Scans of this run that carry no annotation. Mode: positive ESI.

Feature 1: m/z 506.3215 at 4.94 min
mz = [504.374, 504.300, 504.247, 503.305, 490.321, 369.188, 352.251, 349.226, 338.264, 337.265, 325.259, 313.260, 263.228, 238.107, 194.984, 186.085, 184.053, 170.038, 154.989, 147.091, 144.058, 140.045, 136.052, 130.058, 129.077, 124.972, 123.091, 121.002, 107.058, 104.079, 95.058, 86.068, 84.051, 81.040, 72.049, 72.013];
rel = [5, 6, 4, 5, 8, 4, 5, 4, 13, 49, 5, 5, 5, 6, 7, 4, 100, 4, 5, 5, 4, 19, 5, 4, 47, 6, 4, 5, 5, 20, 10, 6, 7, 5, 11, 4];

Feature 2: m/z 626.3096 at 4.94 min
mz = [624.033, 623.032, 559.023, 541.005, 540.005, 495.194, 391.237, 349.224, 337.264, 333.191, 292.042, 210.059, 193.050, 192.046];
rel = [26, 100, 3, 11, 3, 3, 3, 4, 12, 4, 3, 4, 8, 58];

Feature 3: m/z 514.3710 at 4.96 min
mz = [514.371, 496.200, 495.196, 249.094, 248.089, 230.080, 192.023, 178.087, 150.008, 132.077, 123.017, 105.082, 104.079];
rel = [100, 2, 8, 3, 6, 3, 8, 12, 2, 26, 2, 4, 67];

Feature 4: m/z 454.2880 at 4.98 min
mz = [359.246, 339.269, 338.267, 337.264, 314.268, 313.262, 282.266, 263.223, 245.212, 194.985, 173.001, 161.110, 154.989, 147.093, 135.093, 133.077, 123.092, 121.076, 120.940, 119.060, 109.074, 107.058, 98.956, 95.057, 83.056, 81.040];
rel = [4, 3, 22, 100, 4, 23, 3, 7, 4, 5, 4, 4, 7, 4, 4, 5, 6, 4, 10, 3, 7, 4, 9, 12, 3, 8];

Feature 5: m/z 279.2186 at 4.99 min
mz = [279.219, 228.964, 210.951, 203.124, 192.938, 190.943, 185.113, 172.932, 161.075, 154.921, 138.041, 137.036, 136.908, 135.055, 125.036, 119.059, 118.895, 109.075, 109.036, 107.059, 105.042, 95.057, 93.041, 91.024, 81.039, 79.023, 67.021];
rel = [3, 7, 4, 3, 3, 5, 5, 9, 3, 13, 4, 100, 22, 4, 6, 3, 4, 3, 10, 11, 5, 16, 6, 5, 16, 6, 4];

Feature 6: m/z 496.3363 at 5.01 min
mz = [496.336, 478.325, 337.264, 313.263, 185.057, 184.054, 124.974, 104.079, 86.066];
rel = [13, 5, 12, 5, 8, 100, 7, 24, 5];

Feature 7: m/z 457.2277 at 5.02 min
mz = [457.227, 440.219, 439.215, 378.264, 377.258, 359.248, 339.271, 338.266, 337.263, 263.222, 210.950, 194.984, 176.972, 161.110, 157.037, 147.094, 135.092, 133.076, 123.091, 121.076, 120.940, 109.075, 107.059, 95.057, 93.041, 81.040];
rel = [100, 4, 17, 3, 14, 4, 3, 17, 70, 3, 3, 35, 6, 2, 3, 3, 3, 3, 3, 3, 13, 4, 4, 7, 3, 4];

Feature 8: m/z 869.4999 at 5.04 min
mz = [418.238, 417.233, 339.269, 338.267, 337.264, 264.226, 263.223, 246.215, 245.211, 173.000, 154.988, 98.956];
rel = [4, 14, 3, 25, 100, 12, 58, 4, 19, 13, 46, 6];

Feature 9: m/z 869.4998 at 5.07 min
mz = [418.236, 417.233, 339.270, 338.268, 337.264, 264.226, 263.223, 246.214, 245.211, 173.000, 165.143, 154.988, 151.126, 123.091, 98.956];
rel = [4, 14, 3, 25, 100, 12, 60, 4, 19, 12, 3, 46, 3, 3, 6];

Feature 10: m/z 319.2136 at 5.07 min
mz = [319.215, 303.223, 266.169, 265.167, 263.146, 180.127, 179.123, 177.106, 163.089, 149.073, 145.076, 137.073, 135.095, 135.055, 133.076, 123.055, 119.059, 109.038, 105.041, 95.055, 91.022, 81.038];
rel = [6, 6, 5, 42, 4, 7, 100, 4, 3, 5, 4, 7, 3, 10, 4, 65, 8, 11, 5, 5, 3, 4];

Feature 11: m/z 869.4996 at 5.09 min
mz = [417.234, 393.254, 339.270, 338.267, 337.264, 264.227, 263.223, 246.216, 245.211, 173.000, 154.988, 151.125, 109.074, 98.956, 95.057];
rel = [11, 4, 4, 21, 100, 9, 46, 3, 18, 11, 43, 3, 3, 5, 3];

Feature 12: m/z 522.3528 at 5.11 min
mz = [522.352, 504.342, 339.281, 185.057, 184.054, 124.975, 104.079, 86.067];
rel = [15, 4, 3, 7, 100, 6, 25, 5];

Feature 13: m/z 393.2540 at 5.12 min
mz = [393.254, 391.289, 391.245, 391.205, 379.297, 378.308, 373.227, 369.187, 353.193, 351.179, 345.176, 337.188, 335.178, 333.162, 317.169, 309.167, 278.127, 250.153, 232.109, 229.061, 225.066, 218.097, 207.083, 181.029, 159.094, 154.924, 147.092, 133.074, 121.075, 109.074, 107.055, 105.042, 95.057, 86.068, 81.040, 45.992];
rel = [100, 3, 11, 3, 3, 3, 5, 4, 4, 8, 3, 6, 5, 10, 4, 3, 6, 3, 3, 5, 3, 6, 7, 3, 4, 3, 4, 4, 3, 4, 3, 7, 5, 4, 3, 3];

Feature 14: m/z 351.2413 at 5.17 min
mz = [351.242, 349.225, 334.170, 319.216, 298.058, 297.063, 291.220, 277.203, 241.178, 179.123, 177.107, 165.031, 163.089, 151.091, 149.074, 147.092, 137.069, 135.092, 133.077, 123.054, 119.062, 109.038, 107.057, 107.021, 105.042, 99.051, 95.020, 93.040];
rel = [94, 100, 4, 7, 3, 16, 5, 18, 4, 12, 5, 4, 7, 14, 4, 5, 5, 9, 5, 4, 3, 4, 8, 4, 4, 3, 3, 9];

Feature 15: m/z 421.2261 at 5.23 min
mz = [421.225, 419.266, 418.280, 405.242, 403.238, 389.222, 377.198, 369.186, 351.178, 337.198, 333.166, 323.145, 322.137, 321.132, 321.093, 305.163, 304.153, 303.143, 275.152, 263.168, 247.118, 241.163, 237.149, 226.112, 221.038, 203.025, 183.098, 171.099, 163.014, 147.961, 146.958, 141.063, 135.094, 123.092, 123.015, 105.044];
rel = [100, 2, 3, 3, 2, 4, 2, 4, 6, 2, 3, 2, 11, 71, 3, 4, 4, 4, 2, 2, 2, 2, 3, 2, 41, 10, 3, 2, 4, 3, 50, 4, 2, 4, 3, 3];

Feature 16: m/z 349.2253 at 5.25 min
mz = [349.225, 347.273, 347.172, 335.174, 319.211, 308.246, 291.220, 280.224, 265.126, 262.216, 235.117, 223.113, 209.094, 168.084, 165.029, 159.096, 147.094, 139.089, 123.055, 121.072, 98.077, 97.075, 96.061, 81.040, 79.023];
rel = [100, 1, 1, 1, 1, 1, 1, 1, 1, 1, 1, 1, 3, 1, 1, 1, 1, 1, 1, 1, 1, 1, 1, 2, 1];

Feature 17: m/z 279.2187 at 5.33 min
mz = [279.219, 233.117, 218.091, 191.065, 173.113, 165.106, 161.110, 153.105, 151.090, 150.002, 149.109, 149.000, 147.094, 135.092, 133.077, 129.042, 123.090, 121.073, 121.003, 119.060, 118.048, 109.074, 109.037, 107.058, 105.042, 105.018, 99.052, 96.058, 95.056, 93.041, 91.026, 83.056, 81.040, 79.024, 69.038, 67.020];
rel = [8, 5, 3, 4, 6, 4, 8, 5, 5, 10, 7, 100, 14, 9, 5, 4, 4, 12, 11, 7, 4, 10, 6, 18, 9, 4, 5, 4, 16, 15, 11, 4, 19, 15, 8, 4];

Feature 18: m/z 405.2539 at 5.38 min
mz = [405.254, 389.250, 388.246, 387.243, 374.228, 373.225, 357.226, 356.218, 355.217, 342.201, 341.198, 333.231];
rel = [100, 3, 15, 71, 3, 8, 2, 2, 11, 3, 13, 3];

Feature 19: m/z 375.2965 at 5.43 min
mz = [375.296, 263.168, 261.147, 252.170, 251.165, 250.156, 249.148, 248.140, 236.137, 235.132, 234.125, 224.135, 223.131, 222.121, 221.114, 219.100, 211.131, 210.119, 209.114, 208.105, 207.097, 197.113, 196.103, 195.098, 193.079, 183.097, 182.089, 181.081, 171.096, 169.079, 159.095, 157.079, 155.063, 95.057, 83.056, 69.038];
rel = [100, 6, 4, 10, 45, 79, 66, 4, 20, 47, 17, 5, 25, 13, 17, 5, 13, 9, 30, 14, 9, 4, 5, 26, 5, 7, 10, 6, 5, 6, 10, 34, 6, 6, 5, 8];

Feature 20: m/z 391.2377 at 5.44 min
mz = [391.238, 376.298, 375.295, 374.232, 373.226, 291.199, 291.144, 290.136, 251.163, 250.157, 249.149, 237.147, 236.137, 235.132, 234.123, 223.131, 222.124, 221.117, 211.129, 209.113, 208.103, 207.100, 197.113, 196.105, 195.099, 193.082, 183.099, 175.092, 171.097, 169.080, 159.097, 157.079, 142.054, 133.001, 83.055, 69.038];
rel = [80, 13, 76, 16, 72, 10, 23, 16, 44, 65, 100, 8, 15, 50, 19, 36, 7, 17, 17, 34, 9, 21, 13, 11, 30, 13, 15, 10, 8, 9, 8, 52, 9, 9, 9, 11];

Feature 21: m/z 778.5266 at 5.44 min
mz = [761.523, 760.514, 520.499, 519.495, 518.490, 502.483, 501.482, 500.480, 334.306, 281.254, 280.250, 263.241, 262.239, 245.210, 184.053];
rel = [5, 9, 8, 39, 100, 6, 27, 74, 3, 3, 15, 14, 72, 3, 33];

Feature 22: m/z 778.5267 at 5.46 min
mz = [761.517, 760.513, 599.501, 520.496, 519.494, 518.490, 502.491, 501.483, 500.480, 281.254, 280.252, 263.241, 262.239, 256.248, 245.211, 184.054];
rel = [5, 8, 3, 7, 40, 100, 3, 27, 74, 3, 10, 14, 72, 3, 5, 31];

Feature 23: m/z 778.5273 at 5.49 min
mz = [761.520, 760.516, 599.503, 520.496, 519.493, 518.490, 502.484, 501.483, 500.479, 468.314, 467.309, 337.222, 333.230, 281.254, 280.250, 263.242, 262.239, 256.250, 245.211, 184.053];
rel = [4, 10, 4, 7, 41, 100, 6, 29, 77, 3, 13, 4, 8, 3, 15, 14, 71, 4, 3, 30];

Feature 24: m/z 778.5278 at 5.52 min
mz = [760.515, 599.504, 520.499, 519.494, 518.491, 502.489, 501.483, 500.480, 467.308, 281.255, 280.250, 263.242, 262.239, 184.053];
rel = [10, 8, 6, 37, 100, 5, 26, 72, 5, 3, 16, 14, 71, 37];

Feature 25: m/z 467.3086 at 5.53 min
mz = [467.308, 465.291, 464.273, 447.278, 390.236, 369.230, 338.198, 291.128, 236.143, 133.075, 130.067, 95.058, 93.045, 86.064];
rel = [100, 34, 8, 4, 4, 2, 3, 3, 4, 3, 3, 5, 3, 3];

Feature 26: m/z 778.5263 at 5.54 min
mz = [761.523, 760.516, 599.500, 520.499, 519.494, 518.490, 502.487, 501.484, 500.479, 334.300, 280.250, 263.243, 262.239, 184.054];
rel = [4, 8, 7, 7, 37, 100, 6, 26, 70, 3, 14, 12, 72, 34];

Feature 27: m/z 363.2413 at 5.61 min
mz = [363.240, 361.268, 333.229, 275.105, 165.067, 154.989, 135.054, 107.060];
rel = [100, 8, 10, 7, 5, 5, 7, 5];

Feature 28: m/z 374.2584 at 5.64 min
mz = [372.241, 327.240, 326.237, 311.191, 250.162, 249.146, 243.194, 186.074, 169.097, 159.097, 148.098, 133.079, 130.053, 123.089, 118.061, 95.058, 93.040, 91.026, 82.042, 81.039, 79.024, 72.049];
rel = [13, 35, 100, 5, 8, 12, 6, 5, 5, 13, 5, 6, 5, 8, 11, 6, 7, 8, 6, 8, 6, 5];

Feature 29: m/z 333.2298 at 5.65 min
mz = [333.231, 331.212, 191.125, 180.134, 177.105, 176.121, 161.075, 149.074, 135.056, 123.052, 109.076];
rel = [100, 4, 7, 3, 7, 4, 5, 5, 27, 4, 4];

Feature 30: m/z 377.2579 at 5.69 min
mz = [377.259, 375.286, 375.207, 338.197, 337.194, 335.136, 320.181, 319.186, 252.170, 251.161, 249.152, 237.146, 236.141, 223.131, 223.033, 199.128, 197.112, 171.095, 169.080, 160.096, 159.096, 158.084, 157.078, 155.066, 149.110, 148.988, 142.055, 131.062, 130.980, 129.041, 121.075, 98.947, 91.023, 83.057, 81.040];
rel = [77, 7, 6, 12, 14, 6, 7, 15, 14, 13, 8, 6, 6, 13, 6, 9, 21, 13, 8, 9, 48, 13, 100, 12, 15, 10, 17, 6, 14, 7, 19, 6, 10, 6, 18];

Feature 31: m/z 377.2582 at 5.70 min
mz = [377.258, 357.235, 319.184, 253.177, 252.175, 251.164, 250.159, 249.146, 237.147, 225.145, 223.133, 211.131, 209.113, 199.130, 197.114, 185.112, 183.096, 171.094, 163.126, 160.095, 159.095, 158.082, 157.079, 155.062, 149.111, 142.055, 121.075, 119.060, 109.074, 107.057, 105.044, 95.057, 93.041, 83.055, 81.040, 69.038];
rel = [15, 5, 4, 10, 7, 10, 6, 4, 7, 4, 5, 5, 4, 5, 10, 7, 10, 10, 5, 8, 47, 19, 100, 9, 8, 9, 6, 6, 5, 16, 3, 11, 5, 4, 5, 7];

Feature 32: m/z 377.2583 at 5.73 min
mz = [377.257, 375.298, 337.197, 291.194, 252.168, 251.162, 250.157, 249.148, 236.137, 235.133, 234.123, 233.118, 223.132, 222.122, 221.117, 211.132, 210.118, 209.115, 208.107, 207.097, 199.127, 197.113, 196.106, 195.097, 194.088, 183.095, 182.089, 169.082, 159.095, 158.083, 157.079, 142.055, 130.975, 109.073, 95.057, 69.037];
rel = [100, 65, 6, 6, 9, 35, 68, 50, 13, 60, 11, 6, 24, 12, 14, 14, 10, 35, 14, 7, 7, 12, 6, 27, 8, 8, 5, 7, 10, 6, 34, 7, 8, 6, 8, 10];

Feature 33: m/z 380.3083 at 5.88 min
mz = [378.316, 377.313, 334.300, 253.177, 252.168, 251.165, 238.149, 211.131, 199.124, 197.109, 189.141, 172.098, 171.097, 160.098, 159.095, 158.082, 157.079, 149.109, 147.095, 144.067, 143.057, 142.054, 135.092, 133.077, 123.093, 121.075, 119.062, 118.060, 109.074, 107.058, 105.042, 95.056, 93.041, 83.055, 81.040, 72.049];
rel = [60, 19, 6, 5, 6, 4, 4, 5, 4, 4, 4, 6, 10, 26, 58, 44, 100, 15, 6, 4, 5, 22, 7, 4, 8, 10, 8, 63, 11, 16, 9, 20, 7, 5, 9, 38];

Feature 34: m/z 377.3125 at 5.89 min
mz = [377.312, 375.294, 253.180, 252.167, 251.162, 249.145, 237.148, 223.133, 211.130, 197.114, 195.097, 185.114, 183.096, 171.096, 160.099, 159.095, 158.083, 157.079, 155.063, 149.109, 143.062, 142.054, 135.092, 121.076, 109.075, 107.058, 95.058, 93.041, 81.041, 69.037];
rel = [58, 7, 6, 6, 9, 5, 4, 4, 3, 8, 4, 4, 4, 8, 9, 57, 15, 100, 6, 9, 4, 8, 3, 3, 3, 10, 5, 7, 3, 4];

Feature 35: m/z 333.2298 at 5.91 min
mz = [333.231, 331.215, 331.181, 277.125, 201.109, 149.072, 135.055, 82.024];
rel = [100, 15, 3, 2, 2, 2, 3, 2];

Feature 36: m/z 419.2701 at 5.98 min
mz = [419.271, 389.255, 388.248, 387.243, 357.228, 356.217, 355.214, 333.233, 154.990];
rel = [100, 5, 7, 35, 3, 2, 6, 3, 2];

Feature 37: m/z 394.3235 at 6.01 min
mz = [376.297, 375.299, 335.153, 251.165, 250.156, 249.150, 235.132, 225.147, 211.127, 209.117, 197.111, 195.100, 183.099, 163.129, 161.111, 157.080, 147.092, 137.109, 135.091, 133.078, 132.077, 123.093, 119.060, 109.073, 107.059, 105.041, 95.059, 93.042, 91.025, 87.071, 86.067, 83.055, 81.041, 79.025, 69.038, 67.022];
rel = [4, 13, 3, 7, 9, 13, 3, 8, 4, 6, 5, 5, 6, 4, 7, 7, 4, 4, 4, 9, 88, 3, 6, 9, 6, 5, 8, 4, 3, 4, 100, 4, 6, 4, 6, 4];

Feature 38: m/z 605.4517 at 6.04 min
mz = [603.403, 603.340, 592.259, 591.260, 560.240, 559.234, 551.257, 550.255, 549.244, 532.242, 531.239, 515.250, 503.240, 486.204, 485.233, 326.205, 325.201, 184.055, 123.016];
rel = [4, 4, 7, 28, 4, 14, 4, 9, 4, 5, 12, 4, 4, 4, 4, 24, 100, 3, 3];

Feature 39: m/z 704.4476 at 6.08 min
mz = [704.447, 702.462, 701.461, 611.463, 564.498, 563.497, 562.489, 561.486, 337.262, 306.268, 277.204, 263.222, 225.204, 184.053, 123.091];
rel = [57, 15, 20, 4, 4, 10, 39, 100, 4, 4, 4, 5, 6, 4, 3];

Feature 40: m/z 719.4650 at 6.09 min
mz = [719.469, 717.494, 716.498, 681.447, 623.495, 622.488, 621.485, 602.516, 601.505, 600.506, 599.503, 576.505, 575.499, 561.481, 457.227, 439.215, 423.263, 367.236, 337.262, 264.226, 263.225, 184.054, 163.126, 149.110, 137.107, 133.076, 123.093, 121.074, 120.941, 107.059, 95.057, 85.073, 81.038];
rel = [51, 79, 6, 3, 12, 58, 100, 4, 15, 30, 79, 12, 31, 4, 10, 7, 4, 4, 5, 5, 16, 5, 4, 3, 4, 4, 5, 4, 21, 4, 10, 3, 5];

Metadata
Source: Coprinus comatus
Acquired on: impact HD
This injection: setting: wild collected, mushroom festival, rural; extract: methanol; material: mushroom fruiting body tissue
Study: Mount Pisgah Mushrooms 2019 Samples
MassIVE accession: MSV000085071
